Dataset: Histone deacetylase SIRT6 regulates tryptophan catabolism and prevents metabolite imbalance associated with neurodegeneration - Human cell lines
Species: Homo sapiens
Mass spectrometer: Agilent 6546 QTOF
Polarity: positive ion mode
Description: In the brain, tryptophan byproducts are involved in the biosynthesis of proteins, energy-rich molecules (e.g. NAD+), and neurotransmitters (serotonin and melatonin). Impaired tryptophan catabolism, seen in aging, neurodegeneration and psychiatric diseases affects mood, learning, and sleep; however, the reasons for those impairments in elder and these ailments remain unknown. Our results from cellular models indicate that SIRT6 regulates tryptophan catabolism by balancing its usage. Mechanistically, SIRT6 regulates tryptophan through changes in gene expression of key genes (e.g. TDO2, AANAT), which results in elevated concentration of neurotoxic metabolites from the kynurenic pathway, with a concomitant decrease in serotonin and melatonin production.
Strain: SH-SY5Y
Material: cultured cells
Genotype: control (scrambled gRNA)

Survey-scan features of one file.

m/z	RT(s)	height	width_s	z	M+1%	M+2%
279.133	253	3.7e4	13	1	17	-
549.201	253	3.7e4	8	2	49	-
170.081	253	3.3e4	8	-	-	-
535.203	253	2.5e4	8	2	52	-
543.187	253	1.8e4	8	2	50	-
560.192	253	1.5e4	8	2	58	-
740.354	254	9.6e4	8	1	37	12
538.210	254	9.1e4	8	2	49	-
454.154	254	8.7e4	8	1	20	-
246.127	254	3.3e4	6	-	-	-
274.091	254	3.2e4	8	1	15	-
176.073	254	1.7e4	10	-	-	-
321.157	254	1.4e4	13	2	31	-
546.196	254	1.3e4	9	2	54	-
191.081	256	3.1e4	6	-	-	-
196.096	258	1.0e5	6	1	13	-
223.107	258	8.0e4	6	1	14	-
417.245	258	4.5e4	6	1	21	-
203.139	259	1.1e5	9	1	10	-
144.064	259	1.6e4	157	-	-	-
354.076	259	1.3e4	11	-	-	-
152.128	260	9.2e4	8	1	7	-
117.091	260	7.9e4	8	-	-	-
173.057	260	6.0e4	8	1	7	8
301.125	260	2.7e4	8	-	-	-
509.005	260	2.3e4	170	-	-	-
285.278	260	2.0e4	385	-	-	-
564.197	260	1.4e4	10	2	49	-
553.205	261	3.3e4	10	2	59	-
166.158	261	2.0e4	8	-	-	-
201.073	261	1.9e4	8	-	-	-
291.069	263	2.0e4	8	-	-	-
269.087	263	1.5e4	6	-	-	-
100.112	264	7.0e4	8	-	-	-
211.105	264	3.1e4	9	1	11	-
172.956	265	3.2e4	155	-	-	-
193.131	265	2.6e4	8	2	20	-
332.093	265	2.3e4	29	1	20	-
344.181	265	1.9e4	14	-	-	-
101.059	268	2.7e4	9	-	-	-
